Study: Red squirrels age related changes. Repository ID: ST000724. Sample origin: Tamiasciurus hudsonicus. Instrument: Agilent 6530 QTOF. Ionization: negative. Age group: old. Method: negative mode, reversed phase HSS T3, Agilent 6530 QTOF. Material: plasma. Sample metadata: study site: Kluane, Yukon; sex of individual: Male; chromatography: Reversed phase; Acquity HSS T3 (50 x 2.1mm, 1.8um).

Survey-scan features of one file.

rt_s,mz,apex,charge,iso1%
30,386.939,5.1e4,-,-
30,262.930,2.8e4,1,30
30,500.919,1.8e4,-,-
30,502.919,1.3e4,1,42
31,272.959,1.4e5,1,32
31,158.978,1.3e5,1,16
31,388.938,2.7e4,1,30
31,387.941,2.3e4,-,-
31,114.989,1.3e4,-,-
31,288.936,1.3e4,1,23
31,340.946,1.8e4,1,29
32,226.966,7.8e4,1,16
32,408.934,3.2e4,-,-
32,476.922,2.3e4,1,34
32,544.909,1.9e4,1,37
32,362.941,9.6e4,1,19
32,294.953,5.6e4,1,19
32,430.928,3.4e4,1,22
32,566.904,3.1e4,1,21
32,498.916,3.0e4,1,22
32,634.891,2.5e4,-,-
32,702.878,1.9e4,1,28
33,384.936,8.3e4,1,7
33,452.923,8.2e4,1,8
33,588.899,7.4e4,1,10
33,520.911,7.3e4,1,10
33,656.886,4.7e4,-,-
33,724.873,4.0e4,-,-
33,792.860,2.9e4,1,17
33,860.847,2.1e4,-,-
33,770.865,1.4e4,-,-
33,112.986,2.6e5,1,2
33,248.960,1.3e5,1,5
33,316.948,1.1e5,1,6
33,180.972,5.0e4,-,-
34,322.904,4.0e4,-,-
34,186.929,3.2e4,-,-
34,102.957,6.0e4,-,-
34,238.931,3.6e4,-,-
34,306.919,3.3e4,-,-
34,296.890,2.4e4,-,-
34,104.954,1.9e4,-,-
34,374.906,1.8e4,-,-
34,298.887,1.5e4,-,-
34,170.944,1.4e4,-,-
34,364.878,1.2e4,-,-
34,442.893,1.2e4,-,-
35,288.858,2.3e4,-,-
35,286.861,2.2e4,-,-
35,228.903,1.7e4,-,-
35,92.928,4.9e4,-,-
35,94.925,3.2e4,-,-
35,268.801,3.1e4,-,-
35,278.830,3.0e4,-,-
35,276.833,2.2e4,-,-
35,270.798,2.0e4,-,-
35,266.804,2.0e4,-,-
35,150.886,1.5e4,-,-
35,152.883,1.4e4,-,-
35,218.874,1.4e4,-,-
35,280.827,1.4e4,-,-
35,220.871,1.3e4,-,-
35,210.842,1.2e4,-,-
38,145.021,5.7e4,-,-
38,268.758,2.2e4,-,-
38,266.761,1.3e4,-,-
38,214.991,3.2e6,1,7
38,315.052,2.8e4,-,-
38,218.999,2.7e4,-,-
38,195.007,2.4e4,-,-
38,174.046,2.4e4,-,-
39,134.990,3.2e5,1,4
39,150.845,1.7e4,-,-
39,152.842,1.7e4,-,-
40,156.996,1.5e5,1,6
40,955.972,1.3e4,1,21
40,377.044,1.9e4,-,-
40,184.980,1.3e4,-,-
41,146.004,2.7e4,-,-
43,662.993,3.4e4,-,-
44,641.011,1.4e5,1,20
44,855.025,8.4e4,1,27
44,877.007,4.5e4,1,27
44,620.032,4.6e4,1,31
44,833.041,2.0e4,1,26
44,635.002,1.2e4,1,18
45,760.968,1.7e4,1,23
45,738.984,1.5e4,-,-
47,147.029,3.6e4,-,-
47,215.032,1.6e5,1,7
47,135.030,1.4e4,-,-
49,133.014,8.5e4,1,5
50,173.009,1.5e5,1,6
50,146.982,5.0e4,1,3
50,129.019,3.7e4,-,-
50,269.087,7.8e4,1,11
50,125.000,4.5e4,-,-
50,126.998,1.6e4,-,-
51,89.025,7.7e5,1,4
51,201.037,8.2e4,1,9
51,179.055,5.7e4,1,7
51,254.981,4.3e4,1,9
51,187.042,3.8e4,1,9
51,144.030,2.0e4,-,-
52,240.048,1.9e4,-,-
52,185.993,1.7e4,-,-
52,128.035,2.2e5,-,-
52,308.098,2.5e4,1,14
53,146.045,1.5e4,-,-
54,112.986,1.8e4,1,3
55,279.039,1.5e4,1,14
55,145.014,1.5e5,-,-
55,101.024,2.9e4,1,5
55,264.965,1.5e4,-,-
55,202.973,1.3e4,-,-
56,243.062,3.5e4,1,12
56,281.050,1.4e4,1,12
57,188.056,3.3e4,-,-
58,189.041,1.8e5,1,8
58,115.004,6.7e4,1,5
58,151.026,3.0e4,1,8
58,205.035,2.1e4,1,8
59,201.038,5.9e4,-,-
59,208.974,2.4e4,1,4
59,125.001,2.1e4,-,-
59,174.040,1.8e4,-,-
59,187.043,1.7e4,-,-
60,89.025,4.6e5,1,3
60,133.050,2.2e4,1,7
60,167.021,4.6e4,1,8
61,303.035,2.8e4,1,10
61,248.979,1.6e4,-,-
61,264.988,1.2e4,-,-
62,427.011,2.2e4,1,15
62,359.048,1.5e4,1,16
63,191.020,1.9e6,1,7
63,405.030,2.2e5,1,13
63,111.009,4.3e4,1,7
63,619.038,4.2e4,1,21
63,524.978,3.5e4,1,16
63,641.019,1.6e4,1,21
63,310.969,7.9e4,1,8
63,288.987,6.4e4,1,8
65,331.028,2.4e4,1,12
66,117.019,2.0e5,1,5
66,73.030,1.3e4,1,3
66,257.027,1.3e4,-,-
67,236.968,2.0e4,1,7
73,173.009,5.4e4,1,8
73,129.020,1.3e4,-,-
73,128.035,6.2e4,-,-
74,130.050,1.5e4,-,-
76,115.003,1.5e4,-,-
78,151.026,7.3e4,1,7
80,180.066,7.1e4,1,11
80,188.055,1.6e4,-,-
81,117.018,1.6e5,1,5
81,279.038,7.3e4,1,11
81,236.968,1.2e4,-,-
83,161.044,4.5e4,1,8
83,243.061,1.4e4,-,-
84,611.144,1.5e4,1,27
84,189.040,5.4e4,-,-
88,130.050,1.3e4,-,-
91,160.841,1.4e4,-,-
92,130.087,8.2e4,1,8
92,215.033,3.5e4,1,8
92,103.040,1.5e4,1,6
93,117.019,2.9e4,1,5
93,162.838,1.3e4,-,-
95,205.036,2.5e4,-,-
97,198.074,1.2e4,-,-
97,263.043,1.3e4,-,-
102,142.050,1.6e4,-,-
103,129.060,5.8e4,-,-
108,371.120,1.2e4,1,21
111,325.032,1.4e4,1,15
111,387.023,1.4e4,1,14
112,267.074,6.5e5,1,12
112,535.156,2.8e5,1,24
112,303.050,1.2e5,1,13
112,557.137,5.0e4,1,25
112,365.041,3.3e4,1,16
112,96.960,2.4e4,-,-
112,825.218,2.1e4,1,37
112,593.113,1.3e4,1,26
113,335.061,2.8e4,1,15
116,232.976,6.7e4,1,8
125,274.002,1.7e4,1,13
134,207.076,2.1e4,1,14
136,216.981,5.1e4,1,9
137,115.040,1.1e5,1,7
138,167.047,4.0e4,-,-
149,232.976,3.4e4,1,9
150,131.034,1.7e4,1,7
150,215.032,1.5e4,-,-
151,203.001,2.5e4,-,-
154,164.071,4.0e5,1,10
154,232.059,3.1e4,-,-
154,351.132,2.3e4,1,23
154,188.986,3.4e5,1,7
156,117.055,3.0e4,1,6
170,246.992,1.9e4,1,10
171,236.096,1.0e5,1,11
171,216.981,3.3e4,1,8
177,233.012,1.2e4,-,-
179,117.056,3.9e4,1,6
181,161.081,2.5e4,1,7
188,172.991,6.9e4,1,7
193,145.050,2.1e4,1,8
203,218.103,1.0e5,1,11
206,212.002,1.7e5,1,10
208,216.984,1.2e4,-,-
217,117.056,6.5e4,1,6
217,253.119,1.8e4,1,14
218,274.040,1.5e4,-,-
220,203.083,4.7e5,1,12
220,407.173,1.3e5,1,28
220,239.059,2.6e4,1,13
220,411.164,1.4e4,1,23
221,145.050,4.9e4,1,7
221,429.155,3.9e4,1,26
221,271.070,1.8e4,1,18
221,285.056,1.2e4,1,14
222,261.020,3.3e4,-,-
236,181.050,1.3e5,1,10
237,261.005,1.8e4,1,13
237,254.081,2.1e4,1,14
237,218.104,1.7e4,1,15
240,247.028,1.7e4,1,11
242,156.066,1.8e4,-,-
246,285.061,2.5e4,1,14
251,190.054,1.6e4,-,-
254,112.986,1.3e4,-,-
256,247.028,4.4e4,1,11
260,222.077,1.4e4,1,14
265,258.992,1.0e5,1,12
268,129.056,4.3e5,1,7
268,197.042,1.6e4,-,-
281,300.018,2.6e4,-,-
289,401.109,1.6e4,1,22
291,242.997,5.7e4,1,11
291,197.807,1.5e4,-,-
292,129.056,4.0e5,1,6
292,330.095,1.6e4,1,19
292,308.113,1.5e4,1,19
293,245.012,2.4e4,-,-
294,340.890,2.7e4,-,-
295,178.051,1.9e6,1,10
295,357.110,3.4e5,1,19
295,379.092,1.1e5,1,19
295,214.027,3.9e4,1,13
295,134.061,2.0e4,1,11
296,338.892,3.0e4,1,13
296,580.132,1.2e4,1,32
298,246.037,2.0e4,-,-
309,165.020,1.3e4,1,10
321,273.007,2.8e4,1,12
327,137.037,1.8e4,1,9
327,205.025,1.3e4,-,-
334,187.007,3.7e4,1,9
339,341.088,3.8e4,1,17
339,131.071,3.3e4,1,8
345,168.989,5.2e4,1,4
345,192.066,4.0e4,1,12
346,212.979,8.0e4,1,5
350,250.072,1.6e4,1,18
352,159.066,1.6e4,1,11
354,165.020,1.8e4,1,12
374,230.997,1.9e4,1,10
386,231.077,2.5e4,1,13
389,361.131,1.9e4,1,21
393,131.071,2.4e4,1,7
396,249.088,5.2e4,1,15
399,165.056,2.2e5,1,10
399,233.043,1.6e4,1,11
404,345.134,2.4e4,1,24
409,283.083,1.5e4,1,17
412,192.066,1.7e4,1,13
418,172.098,1.7e4,1,12
424,182.082,1.6e4,1,10
425,112.986,1.4e4,-,-
430,199.007,1.9e5,1,9
434,233.043,1.5e4,1,11
434,165.056,2.0e5,1,10
434,211.061,4.4e4,1,12
434,331.118,2.0e4,1,21
440,172.098,9.8e4,1,9
453,345.135,7.2e4,1,20
453,204.066,2.2e4,1,16
454,485.077,7.2e4,1,24
456,184.097,1.4e4,1,12
472,206.082,9.5e4,1,12
475,273.007,1.6e4,1,13
480,295.082,1.0e5,1,15
486,245.093,7.9e4,1,16
487,477.177,1.6e4,1,27
500,303.108,1.7e4,1,16
501,201.022,5.1e4,1,11
501,137.024,3.6e4,-,-
505,257.012,3.6e4,1,13
507,173.081,1.8e4,1,10
515,421.114,3.3e4,1,22
518,505.976,1.5e4,-,-
518,507.974,1.4e4,1,25
518,405.117,1.7e4,1,23
519,691.278,2.3e6,1,44
519,345.135,1.5e6,1,21
519,713.260,2.0e5,1,40
519,691.500,1.7e5,1,39
519,381.112,1.3e5,1,20
520,816.141,1.2e4,-,-
522,413.122,3.6e4,-,-
526,204.066,7.0e4,1,13
530,405.120,1.4e5,1,22
541,309.044,1.7e4,1,17
542,509.239,1.3e4,1,30
544,347.151,2.3e5,1,20
544,695.308,4.4e4,1,40
544,383.127,3.3e4,1,22
544,415.138,1.7e4,1,23
546,405.120,1.4e5,1,21
558,435.130,1.8e4,1,22
560,529.266,4.7e4,1,28
571,529.266,3.0e4,1,32
572,369.119,3.5e4,1,20
580,543.245,1.2e4,1,31
580,793.860,1.2e4,2,83
582,175.097,1.5e4,1,11
583,743.336,2.3e4,2,78
584,491.156,2.4e4,1,24
585,230.082,1.3e4,1,17
599,525.235,2.1e4,1,30
602,527.250,1.3e4,1,29
606,523.219,1.6e4,1,32
610,515.287,2.3e4,1,29
618,607.207,1.2e4,1,30
623,515.287,2.9e4,1,31
638,179.036,1.6e4,1,11
642,473.147,3.0e5,1,25
645,525.235,4.0e4,1,30
650,589.196,2.6e4,1,29
655,159.102,1.5e4,1,11
656,187.098,1.2e5,1,10
656,515.286,1.7e4,1,30
661,513.236,1.2e4,1,26
662,149.060,3.4e4,1,10
670,212.092,1.3e4,1,13
673,359.171,2.9e4,1,19
673,413.167,1.4e4,-,-
679,509.240,2.1e4,1,29
682,359.172,1.3e4,1,20
683,309.102,1.6e5,1,13
685,445.191,2.2e4,1,23
685,405.120,1.4e4,1,22
690,529.266,2.5e4,1,29
696,193.087,2.3e4,1,14
699,525.235,5.1e4,1,28
699,829.306,1.3e5,2,85
699,840.296,1.8e4,2,76
702,527.249,2.5e4,1,32
705,359.171,2.8e4,1,20
705,509.240,1.6e5,1,28
707,507.224,1.5e4,1,26
713,401.146,1.3e4,1,21
719,593.227,1.4e4,1,33
724,389.125,1.5e5,1,22
727,461.185,1.4e4,1,26
729,155.071,4.7e5,1,8
729,111.081,1.8e4,1,10
729,97.066,1.5e4,1,7
729,333.132,1.4e4,1,17
730,223.058,2.2e4,-,-
735,157.086,5.2e4,1,9
736,527.250,1.3e5,1,29
744,509.240,4.9e4,1,29
747,155.071,2.7e4,1,9
748,527.250,4.5e4,1,27
751,513.270,1.3e4,1,30
757,345.156,5.3e5,1,17
757,691.319,4.4e4,1,35
757,523.219,2.7e4,1,28
757,413.143,2.6e4,1,20
760,751.256,1.0e5,2,73
762,511.256,5.7e4,1,29
765,527.250,2.9e4,1,29
767,507.224,4.5e4,1,30
767,359.171,1.6e4,1,21
771,511.255,4.2e4,1,27
775,509.239,6.8e4,1,29
775,523.219,1.5e4,1,30
785,214.108,2.6e4,1,12
786,511.256,1.3e5,1,28
788,507.224,6.0e4,1,29
790,385.187,4.7e4,1,20
792,537.235,3.1e4,1,28
796,159.102,8.5e4,1,8
796,200.129,2.8e4,1,13
802,511.254,1.4e4,1,28
813,523.219,4.0e4,1,28
